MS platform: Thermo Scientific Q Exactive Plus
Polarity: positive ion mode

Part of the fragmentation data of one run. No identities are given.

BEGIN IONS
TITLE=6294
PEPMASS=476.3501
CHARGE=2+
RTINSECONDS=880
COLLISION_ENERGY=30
67.8782 12
71.0859 6
87.0441 100
89.0595 7
97.4247 8
99.0805 8
101.0961 8
115.0753 21
117.0909 53
157.1224 7
175.1325 23
203.1277 7
204.1540 5
233.1743 12
END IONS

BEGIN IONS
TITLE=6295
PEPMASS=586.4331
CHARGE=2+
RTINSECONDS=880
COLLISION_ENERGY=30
87.0441 22
89.0598 19
99.0804 10
101.0597 19
101.0959 9
115.0753 30
117.0909 100
133.0858 19
157.1222 12
175.1328 57
233.1747 35
806.5791 9
864.6299 15
922.6550 12
END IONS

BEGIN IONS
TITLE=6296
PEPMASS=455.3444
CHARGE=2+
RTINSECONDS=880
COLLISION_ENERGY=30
68.1704 22
71.0859 83
85.1013 87
87.0442 25
89.0597 100
99.1167 14
101.0596 11
117.0908 22
133.0858 67
141.1636 13
177.1117 16
619.3898 9
636.4146 18
694.4601 9
END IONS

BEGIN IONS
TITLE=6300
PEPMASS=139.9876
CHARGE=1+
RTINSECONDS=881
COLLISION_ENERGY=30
59.9300 13
67.9551 100
116.9718 79
139.9884 17
END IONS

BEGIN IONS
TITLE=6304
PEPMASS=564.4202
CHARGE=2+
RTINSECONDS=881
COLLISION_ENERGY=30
87.0442 17
89.0597 18
99.0803 8
101.0596 18
108.0857 7
115.0753 28
117.0908 100
157.1222 7
175.1328 56
233.1749 33
291.2168 10
349.2574 9
820.5940 11
878.6372 9
END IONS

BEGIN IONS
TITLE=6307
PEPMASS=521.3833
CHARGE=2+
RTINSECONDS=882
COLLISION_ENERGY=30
85.1012 93
86.1045 10
87.0440 29
89.0597 100
97.4242 17
115.0749 10
117.0911 40
133.0858 47
141.1632 15
177.1120 17
710.4527 28
768.4966 29
769.4953 12
826.5316 15
END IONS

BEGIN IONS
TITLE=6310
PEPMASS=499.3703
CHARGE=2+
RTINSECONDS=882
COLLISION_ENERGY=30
71.0859 65
73.0287 9
85.1012 80
87.0440 28
89.0596 100
99.1168 9
117.0909 24
133.0856 52
141.1635 12
177.1120 15
649.4000 12
666.4268 25
724.4654 23
782.5048 9
END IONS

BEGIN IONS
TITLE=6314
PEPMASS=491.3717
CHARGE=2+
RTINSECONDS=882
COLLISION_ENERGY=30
68.0332 24
71.0859 29
85.1013 34
87.0440 58
89.0597 39
97.0647 25
97.4259 23
99.0803 22
115.0752 97
117.0906 100
133.0856 21
175.1326 65
204.1539 25
233.1741 50
END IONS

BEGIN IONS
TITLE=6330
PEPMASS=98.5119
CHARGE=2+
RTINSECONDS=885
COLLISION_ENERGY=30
51.6232 50
56.2193 42
57.9353 100
63.6818 41
70.0664 73
72.9182 43
72.9374 53
113.0445 43
163.8168 43
END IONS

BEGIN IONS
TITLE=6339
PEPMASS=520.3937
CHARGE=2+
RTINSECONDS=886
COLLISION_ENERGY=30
87.0442 25
89.0598 10
97.4241 15
99.0802 9
101.0597 9
101.0961 9
108.0855 9
115.0752 23
117.0909 100
157.1223 9
175.1328 62
233.1744 41
291.2165 15
407.2990 9
END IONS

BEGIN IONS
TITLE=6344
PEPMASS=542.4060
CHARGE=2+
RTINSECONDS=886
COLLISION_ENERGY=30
85.1012 8
87.0441 25
89.0599 19
99.0803 10
101.0594 11
101.0961 7
108.0854 8
115.0752 21
117.0909 100
133.0857 11
175.1328 52
233.1750 31
291.2160 7
349.2594 7
END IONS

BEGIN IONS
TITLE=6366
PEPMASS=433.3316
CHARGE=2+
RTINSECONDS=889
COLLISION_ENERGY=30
71.0858 95
73.3478 16
83.0857 16
85.1012 74
89.0598 100
101.0593 18
117.0906 16
123.8953 16
133.0856 42
177.1109 24
307.4166 17
406.3949 18
476.5173 17
771.8774 18
END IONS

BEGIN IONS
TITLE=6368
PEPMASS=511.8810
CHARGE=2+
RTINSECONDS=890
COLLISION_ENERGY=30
71.0861 18
85.1013 24
87.0441 39
89.0596 26
99.0804 14
101.0596 15
108.0857 12
115.0752 23
117.0909 100
133.0856 20
175.1328 50
204.1543 11
233.1747 34
495.3880 15
END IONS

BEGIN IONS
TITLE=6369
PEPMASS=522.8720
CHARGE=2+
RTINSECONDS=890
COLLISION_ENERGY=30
81.0313 32
117.0910 100
175.1326 37
186.1239 58
215.1447 22
233.1742 19
244.1651 18
389.2519 17
679.4620 43
737.5005 70
738.5012 20
795.5464 56
796.5455 26
853.5818 51
END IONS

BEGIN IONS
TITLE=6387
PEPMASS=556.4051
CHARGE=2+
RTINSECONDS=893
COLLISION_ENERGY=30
85.1012 22
87.0442 42
89.0597 34
97.4251 26
99.0804 16
115.0752 38
117.0909 100
131.0701 48
133.0853 18
175.1326 58
233.1743 37
283.2632 52
291.2165 17
300.2901 45
END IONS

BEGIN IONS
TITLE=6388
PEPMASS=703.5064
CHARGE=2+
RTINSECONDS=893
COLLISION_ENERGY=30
97.0644 10
99.0804 14
101.0593 18
110.0362 23
115.0752 55
117.0909 100
133.0857 51
157.1221 13
175.1327 51
177.1119 15
193.0487 21
233.1744 29
237.0747 12
1098.7616 11
END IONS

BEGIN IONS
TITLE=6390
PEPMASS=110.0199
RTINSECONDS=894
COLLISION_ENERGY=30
53.9236 20
97.4259 100
END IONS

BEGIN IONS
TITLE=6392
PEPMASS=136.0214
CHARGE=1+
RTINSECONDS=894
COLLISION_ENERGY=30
50.1588 23
56.2319 26
61.8581 22
68.4098 100
79.6703 25
80.8516 24
81.0720 24
84.6746 23
95.2334 25
97.4218 57
97.4273 39
124.6574 22
136.0208 42
END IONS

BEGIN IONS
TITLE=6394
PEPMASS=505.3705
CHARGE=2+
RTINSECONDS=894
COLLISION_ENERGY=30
87.0440 100
99.0804 6
101.0595 21
108.0855 7
115.0750 18
117.0909 84
175.1325 44
203.1276 8
233.1744 25
291.2161 8
349.2600 8
702.4996 15
760.5389 11
818.5878 10
END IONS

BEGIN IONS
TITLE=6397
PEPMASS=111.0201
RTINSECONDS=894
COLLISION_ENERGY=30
50.8957 37
68.1261 30
97.4202 71
97.4268 100
END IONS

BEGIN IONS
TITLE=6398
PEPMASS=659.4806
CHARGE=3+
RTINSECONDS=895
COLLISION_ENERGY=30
157.1221 28
175.1327 100
177.1118 19
193.0499 17
233.1748 62
239.1487 13
291.2164 22
349.2591 14
407.3017 15
836.5923 16
894.6356 20
952.6786 27
1010.7140 26
1068.7609 21
END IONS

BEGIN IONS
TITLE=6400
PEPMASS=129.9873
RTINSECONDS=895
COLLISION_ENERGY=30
61.4452 67
79.0263 87
97.4230 100
98.2321 82
108.7307 80
114.4146 86
END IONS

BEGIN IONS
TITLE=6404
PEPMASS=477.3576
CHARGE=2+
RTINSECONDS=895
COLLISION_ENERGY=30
68.4597 100
71.0860 42
85.1013 69
89.0598 80
97.4238 58
99.0815 28
115.1761 26
133.0858 77
198.7864 25
261.9966 28
432.0901 27
622.3999 41
END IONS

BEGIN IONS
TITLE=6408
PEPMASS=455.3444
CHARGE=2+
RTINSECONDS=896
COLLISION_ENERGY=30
71.0859 83
85.1012 79
86.1045 14
89.0597 100
97.4202 29
97.4271 40
117.0911 24
133.0858 92
177.1122 31
211.0198 14
361.8973 14
578.3743 19
636.4189 26
771.2630 17
END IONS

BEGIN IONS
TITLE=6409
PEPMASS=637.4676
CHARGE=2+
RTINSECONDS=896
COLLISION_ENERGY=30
89.0596 27
97.4253 11
101.0597 18
110.0360 11
115.0752 35
117.0908 100
133.0859 23
175.1328 56
177.1118 10
233.1743 28
291.2164 9
908.6490 12
966.6853 11
1024.7222 10
END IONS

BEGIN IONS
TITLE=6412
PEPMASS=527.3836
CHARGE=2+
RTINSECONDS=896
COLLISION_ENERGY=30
74.9203 5
85.1014 21
87.0440 100
89.0598 23
101.0593 8
115.0755 15
117.0909 19
133.0858 14
142.9386 5
175.1326 15
203.1259 6
233.1746 9
510.4083 8
892.0090 6
END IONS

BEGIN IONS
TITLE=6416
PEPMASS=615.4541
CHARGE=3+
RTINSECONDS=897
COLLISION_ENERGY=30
133.0860 41
175.1327 100
177.1124 14
189.1124 11
233.1741 62
291.2164 22
349.2572 15
407.3000 21
606.9380 19
615.4633 97
806.5803 17
864.6248 16
922.6609 33
980.7048 19
END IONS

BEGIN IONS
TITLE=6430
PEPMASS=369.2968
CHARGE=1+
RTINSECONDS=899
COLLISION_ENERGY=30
158.8532 1
369.2971 100
END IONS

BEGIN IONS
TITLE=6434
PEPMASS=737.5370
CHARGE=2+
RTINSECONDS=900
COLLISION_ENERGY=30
110.0362 50
115.0752 74
117.0908 100
133.0857 69
149.0237 26
157.1222 27
175.1327 72
177.1117 23
184.0442 12
193.0495 45
206.0575 38
233.1745 35
237.0764 26
281.1029 22
END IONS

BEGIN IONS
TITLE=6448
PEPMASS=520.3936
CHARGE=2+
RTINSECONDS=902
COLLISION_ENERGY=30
87.0440 62
99.0800 22
101.0958 17
108.0855 31
115.0752 56
117.0908 100
137.1062 14
157.1223 18
175.1325 75
204.1535 18
233.1745 63
262.1956 15
291.2159 21
503.3686 15
END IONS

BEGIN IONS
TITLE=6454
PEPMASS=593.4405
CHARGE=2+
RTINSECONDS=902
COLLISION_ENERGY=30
87.0440 19
89.0597 17
97.4251 9
99.0802 11
101.0593 10
101.0961 9
115.0752 39
117.0908 100
157.1218 11
175.1327 49
233.1748 32
291.2156 9
820.5947 10
878.6395 8
END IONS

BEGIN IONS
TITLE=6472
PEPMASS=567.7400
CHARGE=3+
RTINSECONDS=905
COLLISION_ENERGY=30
117.0908 80
133.0854 100
173.8283 15
175.1325 97
176.1357 15
177.1124 27
204.1539 23
233.1746 33
285.7693 18
415.8020 17
547.3331 42
724.7695 20
796.5339 25
854.5912 19
END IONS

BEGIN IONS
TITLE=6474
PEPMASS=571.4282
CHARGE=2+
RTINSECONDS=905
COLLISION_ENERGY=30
87.0440 25
89.0598 19
97.4225 24
99.0803 10
101.0593 15
101.0957 10
115.0755 33
117.0909 100
133.0858 13
175.1324 42
233.1747 34
291.2155 7
349.2585 7
771.2724 7
END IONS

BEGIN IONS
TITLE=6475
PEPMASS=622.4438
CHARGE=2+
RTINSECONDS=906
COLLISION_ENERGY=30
87.0441 100
89.0597 19
97.4222 10
99.0805 7
101.0597 14
110.0362 10
115.0753 24
117.0909 32
133.0855 15
175.1329 19
177.1119 6
193.0492 7
203.1275 6
233.1745 11
END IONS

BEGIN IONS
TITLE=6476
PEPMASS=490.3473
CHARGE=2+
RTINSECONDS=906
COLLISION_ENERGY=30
79.3310 7
87.0441 100
99.0805 6
101.0597 16
115.0750 10
117.0907 10
121.3633 7
174.6574 6
175.1338 7
390.9480 6
433.0850 7
517.4653 7
593.9998 8
771.3113 8
END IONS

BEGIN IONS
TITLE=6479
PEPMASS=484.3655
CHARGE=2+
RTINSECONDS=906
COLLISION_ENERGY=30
67.9204 28
71.0859 77
85.1012 95
87.0442 24
89.0597 100
97.4246 15
99.1166 10
117.0908 20
133.0857 51
141.1633 12
177.1118 17
561.3498 10
636.4165 23
694.4531 20
END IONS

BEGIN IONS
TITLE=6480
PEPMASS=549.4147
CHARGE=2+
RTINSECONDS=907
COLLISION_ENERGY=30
87.0442 23
97.4208 9
99.0802 17
101.0596 27
101.0961 10
108.0856 9
115.0752 31
117.0909 100
175.1328 49
204.1541 6
233.1744 36
262.1954 13
291.2164 17
465.3401 8
END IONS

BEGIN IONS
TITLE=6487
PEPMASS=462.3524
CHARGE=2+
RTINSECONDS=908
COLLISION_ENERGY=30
67.9182 37
71.0859 91
85.1012 98
87.0441 24
89.0596 100
97.4260 23
117.0908 25
133.0857 55
141.1637 20
177.1121 18
517.3229 13
534.3489 12
592.3890 16
650.4303 19
END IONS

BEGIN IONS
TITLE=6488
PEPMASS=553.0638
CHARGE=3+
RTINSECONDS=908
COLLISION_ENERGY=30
115.0750 77
117.0906 94
133.0855 100
175.1324 64
177.1121 37
233.1739 36
350.4760 25
473.3433 33
496.2683 38
510.1498 23
669.9067 23
796.5438 47
855.5988 29
1430.6613 26
END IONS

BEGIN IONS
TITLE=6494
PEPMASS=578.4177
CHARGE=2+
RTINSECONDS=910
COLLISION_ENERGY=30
87.0441 100
89.0598 11
97.4209 11
97.4274 9
99.0805 6
101.0597 11
115.0754 14
117.0908 23
157.1222 6
175.1326 19
203.1279 6
233.1752 9
300.2890 15
471.4512 6
END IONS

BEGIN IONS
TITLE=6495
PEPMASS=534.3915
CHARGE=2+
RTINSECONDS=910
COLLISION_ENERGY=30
87.0441 38
89.0594 12
89.0693 4
101.0596 100
101.0957 5
115.0751 10
117.0907 44
122.9275 5
175.1327 20
233.1748 11
251.3103 5
256.2627 7
318.9558 5
824.7136 5
END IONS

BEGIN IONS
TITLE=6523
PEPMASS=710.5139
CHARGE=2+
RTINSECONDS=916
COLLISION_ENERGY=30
99.0803 10
101.0596 14
110.0362 19
115.0752 45
117.0908 100
133.0855 38
149.0227 10
157.1221 17
175.1328 62
193.0489 17
206.0574 14
233.1740 33
237.0754 12
710.5109 26
END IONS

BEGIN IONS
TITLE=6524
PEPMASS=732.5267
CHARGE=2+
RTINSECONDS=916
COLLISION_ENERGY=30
101.0595 11
110.0360 18
115.0753 49
117.0909 100
133.0858 48
157.1227 14
175.1329 46
177.1118 12
193.0495 16
206.0573 10
233.1749 28
281.1018 8
327.2026 11
982.6808 8
END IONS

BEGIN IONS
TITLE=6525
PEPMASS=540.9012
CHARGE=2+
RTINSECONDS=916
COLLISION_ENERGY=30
87.0441 48
89.0598 27
97.4247 33
99.0804 14
101.0959 12
108.0855 22
115.0752 39
117.0909 100
133.0857 26
157.1227 13
175.1331 54
233.1749 38
291.2159 16
407.3022 12
END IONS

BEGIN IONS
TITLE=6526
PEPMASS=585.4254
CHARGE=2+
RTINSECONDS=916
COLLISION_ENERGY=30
87.0443 27
97.0648 9
99.0802 16
101.0959 11
115.0752 38
117.0909 100
118.0940 11
131.0701 23
157.1218 10
175.1327 48
233.1752 29
349.2603 11
407.3007 14
771.1308 9
END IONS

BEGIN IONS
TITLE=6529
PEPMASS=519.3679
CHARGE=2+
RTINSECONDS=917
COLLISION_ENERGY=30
87.0441 100
97.4234 13
99.0800 5
101.0959 5
115.0754 10
117.0910 18
157.1221 5
175.1325 7
284.7036 4
702.4907 5
END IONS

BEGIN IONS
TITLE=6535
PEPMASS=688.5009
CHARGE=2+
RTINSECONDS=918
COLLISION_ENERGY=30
97.0645 9
99.0800 16
101.0958 10
110.0361 11
115.0752 47
117.0909 100
133.0857 45
157.1221 15
175.1328 49
177.1119 9
233.1748 26
239.1490 10
952.6647 12
1010.7057 10
END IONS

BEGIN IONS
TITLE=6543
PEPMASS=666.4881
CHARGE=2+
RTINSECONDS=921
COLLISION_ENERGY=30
97.0647 10
99.0800 13
101.0595 12
110.0357 11
115.0751 46
117.0907 100
133.0855 13
157.1224 19
175.1327 44
177.1126 8
193.0485 9
233.1743 24
666.4814 9
966.6887 8
END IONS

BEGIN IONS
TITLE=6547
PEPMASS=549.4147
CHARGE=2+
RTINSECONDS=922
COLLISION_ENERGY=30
87.0441 54
99.0803 24
101.0960 19
108.0855 22
115.0752 52
117.0908 100
157.1225 21
175.1327 80
204.1541 26
233.1748 65
262.1960 22
291.2167 30
349.2575 13
407.2988 11
END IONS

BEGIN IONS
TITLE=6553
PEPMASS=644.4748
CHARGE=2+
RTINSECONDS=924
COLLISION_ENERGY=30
89.0596 21
97.4234 30
99.0804 15
101.0594 13
101.0957 11
115.0753 42
117.0908 100
133.0862 26
157.1224 19
175.1330 47
233.1747 21
281.0996 8
291.2166 16
365.2527 9
END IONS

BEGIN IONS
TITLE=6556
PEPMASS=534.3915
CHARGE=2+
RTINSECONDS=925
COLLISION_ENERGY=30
81.1673 13
86.9905 13
87.0440 100
97.4215 39
97.4277 27
115.0750 29
117.0908 37
175.1324 24
233.1745 20
333.4550 12
386.8763 13
425.7573 13
503.0784 15
900.3019 16
END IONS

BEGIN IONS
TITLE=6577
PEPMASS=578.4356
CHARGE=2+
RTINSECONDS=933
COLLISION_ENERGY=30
87.0441 24
97.0648 11
97.4220 21
99.0801 12
101.0960 15
115.0751 62
117.0907 100
175.1326 65
233.1743 52
270.7084 11
291.2155 19
349.2571 15
407.2963 13
790.5849 12
END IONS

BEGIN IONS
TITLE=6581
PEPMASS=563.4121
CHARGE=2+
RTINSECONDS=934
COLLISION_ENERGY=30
87.0440 100
97.0648 10
99.0801 10
101.0594 7
101.0958 8
115.0752 37
117.0910 59
157.1220 10
159.1372 7
175.1328 30
203.1269 9
233.1746 23
291.2159 13
876.6093 7
END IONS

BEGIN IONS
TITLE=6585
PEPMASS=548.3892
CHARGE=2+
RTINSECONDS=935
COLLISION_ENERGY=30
82.8709 6
87.0441 100
97.4248 26
98.3742 9
115.0752 13
117.0910 13
END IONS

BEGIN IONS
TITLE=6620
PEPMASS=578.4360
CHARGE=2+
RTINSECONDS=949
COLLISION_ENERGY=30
87.0442 76
97.4233 58
99.0802 21
108.0857 34
115.0752 49
117.0910 100
157.1217 21
175.1332 59
204.1535 18
233.1748 46
241.6882 15
291.2151 20
299.5063 15
853.6852 16
END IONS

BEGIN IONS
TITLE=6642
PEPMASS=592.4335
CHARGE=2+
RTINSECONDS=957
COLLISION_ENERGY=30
87.0440 100
97.4247 29
99.0804 17
101.0959 8
108.0855 9
115.0752 28
117.0909 42
133.0859 7
175.1326 27
192.6847 7
233.1739 17
262.1953 10
291.2162 9
771.2173 11
END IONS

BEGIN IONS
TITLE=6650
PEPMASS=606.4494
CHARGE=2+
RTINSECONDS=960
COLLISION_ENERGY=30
87.0441 33
97.0646 19
97.4254 47
101.0958 16
115.0751 100
117.0909 56
173.1166 17
175.1324 45
233.1747 26
240.6805 23
262.1953 19
269.7002 21
466.0719 13
832.2195 13
END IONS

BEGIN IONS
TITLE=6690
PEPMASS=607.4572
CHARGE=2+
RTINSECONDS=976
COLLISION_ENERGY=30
87.0440 56
97.4256 46
101.0963 15
115.0749 37
117.0907 100
157.1224 15
175.1323 62
192.6258 15
233.1744 48
270.7076 15
291.2152 19
407.3065 13
636.5895 16
926.9521 15
END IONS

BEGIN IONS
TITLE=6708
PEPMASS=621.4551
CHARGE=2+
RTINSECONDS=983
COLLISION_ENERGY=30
87.0441 100
97.4189 24
97.4253 65
100.0671 13
100.3045 14
115.0755 24
117.0912 23
157.1228 24
184.5657 14
204.0847 13
233.1744 17
299.6716 13
521.5634 14
1147.6595 17
END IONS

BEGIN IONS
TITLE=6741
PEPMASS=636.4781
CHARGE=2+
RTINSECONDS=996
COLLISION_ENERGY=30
97.4257 41
99.0803 20
101.0957 16
115.0755 42
117.0909 100
157.1230 14
175.1331 69
233.1747 74
241.6886 17
262.1954 26
291.2155 26
349.2578 21
407.3012 23
788.5882 13
END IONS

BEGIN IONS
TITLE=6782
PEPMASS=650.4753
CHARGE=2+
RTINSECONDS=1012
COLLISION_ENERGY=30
97.0646 17
97.4258 46
99.0804 40
101.0959 16
115.0751 74
117.0910 100
157.1224 42
159.1374 12
175.1326 74
203.1270 13
233.1744 42
291.2137 24
650.4656 15
909.4749 14
END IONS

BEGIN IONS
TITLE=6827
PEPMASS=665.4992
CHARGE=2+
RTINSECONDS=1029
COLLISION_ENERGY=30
97.4202 10
99.0805 20
101.0961 9
108.0857 14
115.0752 39
117.0909 100
157.1222 23
175.1328 59
204.1538 11
212.6667 9
233.1747 45
291.2166 13
349.2577 13
407.2994 12
END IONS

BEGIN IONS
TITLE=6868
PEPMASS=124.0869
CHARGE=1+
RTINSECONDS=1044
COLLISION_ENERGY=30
61.7660 91
62.2632 96
74.6317 100
95.7126 85
END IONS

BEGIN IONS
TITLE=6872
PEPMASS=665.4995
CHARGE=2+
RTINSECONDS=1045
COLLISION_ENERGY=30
97.0644 8
97.4249 29
99.0804 19
101.0959 18
108.0857 31
115.0754 62
117.0909 100
133.0854 16
157.1219 29
175.1328 59
233.1745 44
241.6884 10
291.2162 18
349.2564 10
END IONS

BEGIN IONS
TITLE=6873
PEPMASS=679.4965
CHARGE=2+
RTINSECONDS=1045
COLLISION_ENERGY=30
97.0649 15
97.4262 22
99.0802 19
101.0958 13
110.0360 18
115.0753 70
117.0910 100
133.0856 30
157.1225 31
159.1384 12
175.1325 59
193.0498 17
233.1759 38
291.2160 15
END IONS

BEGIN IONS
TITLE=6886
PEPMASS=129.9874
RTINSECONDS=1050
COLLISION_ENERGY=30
58.0773 71
61.6023 65
65.3666 69
85.4118 100
111.0332 70
END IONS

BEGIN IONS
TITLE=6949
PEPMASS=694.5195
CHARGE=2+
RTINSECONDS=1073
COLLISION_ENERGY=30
97.4257 17
99.0805 17
108.0855 14
115.0753 40
117.0909 100
133.0860 18
157.1222 19
175.1329 58
233.1744 36
237.0749 10
262.1946 9
291.2163 15
349.2581 12
407.2986 10
END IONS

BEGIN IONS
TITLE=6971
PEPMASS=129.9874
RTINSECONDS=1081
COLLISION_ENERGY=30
71.1583 100
71.2310 74
80.5978 87
87.4421 88
127.3853 89
END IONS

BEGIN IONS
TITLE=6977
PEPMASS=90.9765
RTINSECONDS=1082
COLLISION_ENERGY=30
57.2461 35
64.3061 39
67.6326 35
69.0466 100
87.9661 42
END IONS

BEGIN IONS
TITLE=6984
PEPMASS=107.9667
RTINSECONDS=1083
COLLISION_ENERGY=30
52.2619 94
56.0139 96
70.4605 100
END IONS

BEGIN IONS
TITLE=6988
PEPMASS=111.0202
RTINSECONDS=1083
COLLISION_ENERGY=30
52.4529 95
52.7057 92
60.9093 98
79.9851 91
105.3153 100
END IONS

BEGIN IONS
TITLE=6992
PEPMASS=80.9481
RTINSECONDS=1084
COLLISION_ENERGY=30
54.0344 19
56.9654 79
79.0545 21
80.9480 100
END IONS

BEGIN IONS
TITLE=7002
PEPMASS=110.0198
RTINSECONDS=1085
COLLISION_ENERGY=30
50.0379 84
65.7285 76
70.0817 100
94.6772 82
97.4249 92
98.9099 77
END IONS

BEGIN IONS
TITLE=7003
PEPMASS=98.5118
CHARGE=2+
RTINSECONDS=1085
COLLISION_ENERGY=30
55.9349 5
56.9428 25
57.9353 100
72.9374 38
81.0700 7
87.0041 6
88.0042 5
90.9476 11
97.0094 5
113.9635 12
115.9638 7
116.9717 17
END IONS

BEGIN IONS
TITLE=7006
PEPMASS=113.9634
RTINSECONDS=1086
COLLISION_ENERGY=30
54.2428 79
63.5229 75
80.7448 79
86.5062 81
102.1882 100
104.3423 80
END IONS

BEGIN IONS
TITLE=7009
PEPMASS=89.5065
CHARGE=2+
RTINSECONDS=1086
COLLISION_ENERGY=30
72.9375 26
74.9979 9
86.5056 7
87.0040 68
88.0042 9
96.0091 9
98.5119 19
108.9581 11
112.9666 7
113.9635 100
115.9639 16
116.9718 7
131.9740 53
154.9900 16
END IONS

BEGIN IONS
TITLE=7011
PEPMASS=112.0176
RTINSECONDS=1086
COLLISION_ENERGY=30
51.0506 100
61.4998 83
64.3931 83
END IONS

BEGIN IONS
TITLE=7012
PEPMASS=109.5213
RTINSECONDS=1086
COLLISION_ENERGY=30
57.0220 73
57.9061 99
58.9968 85
62.0931 93
67.0532 94
68.9098 100
72.0519 86
81.8990 74
82.9136 74
91.0035 81
97.0429 87
99.9326 87
101.0141 85
102.0306 79
END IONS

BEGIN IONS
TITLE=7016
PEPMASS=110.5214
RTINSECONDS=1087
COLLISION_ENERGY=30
54.0661 56
69.3743 57
69.3776 92
71.5226 49
89.9275 58
89.9976 55
97.4215 100
99.2121 53
END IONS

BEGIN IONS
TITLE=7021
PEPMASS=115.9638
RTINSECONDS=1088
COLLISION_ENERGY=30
51.1714 78
55.4829 85
56.7620 93
80.7643 100
93.6802 81
108.4376 87
110.6437 96
END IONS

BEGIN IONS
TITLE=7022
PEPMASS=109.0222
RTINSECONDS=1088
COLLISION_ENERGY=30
52.9597 23
68.2322 100
97.4255 54
99.7306 22
END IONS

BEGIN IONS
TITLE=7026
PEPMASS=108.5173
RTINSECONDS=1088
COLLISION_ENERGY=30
52.6376 64
69.8885 100
76.1644 62
97.4245 79
END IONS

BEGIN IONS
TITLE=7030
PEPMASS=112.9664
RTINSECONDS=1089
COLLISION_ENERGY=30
60.7681 100
65.6036 95
78.7901 97
81.4102 90
89.2878 91
END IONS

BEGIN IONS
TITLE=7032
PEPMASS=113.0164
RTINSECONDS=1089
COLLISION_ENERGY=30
51.9497 86
55.9670 81
59.3128 88
73.2036 100
92.5795 94
END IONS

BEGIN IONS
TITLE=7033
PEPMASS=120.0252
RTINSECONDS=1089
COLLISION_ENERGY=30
56.5786 67
81.4018 100
97.4227 69
99.4015 77
END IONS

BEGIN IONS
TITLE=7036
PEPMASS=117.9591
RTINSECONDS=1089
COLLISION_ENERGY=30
53.5142 100
63.2101 99
65.8712 93
68.9633 89
70.3730 86
77.3568 82
92.8447 88
100.4526 89
END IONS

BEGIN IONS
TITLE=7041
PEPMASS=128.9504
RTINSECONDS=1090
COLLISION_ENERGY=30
55.5089 93
70.6088 100
78.7015 86
102.7863 96
END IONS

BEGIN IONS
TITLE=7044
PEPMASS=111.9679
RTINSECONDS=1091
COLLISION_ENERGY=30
82.7966 100
END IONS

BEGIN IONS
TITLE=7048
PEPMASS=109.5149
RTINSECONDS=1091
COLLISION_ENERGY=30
56.8564 90
59.3102 100
63.2333 85
72.6989 88
END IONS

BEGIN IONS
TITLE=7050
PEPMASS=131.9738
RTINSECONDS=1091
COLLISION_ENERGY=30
88.0042 100
97.0096 76
98.0071 39
111.0199 24
END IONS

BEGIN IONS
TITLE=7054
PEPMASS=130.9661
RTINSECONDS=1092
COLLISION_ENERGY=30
51.5484 27
56.0040 25
88.0042 100
97.0093 100
99.5122 78
END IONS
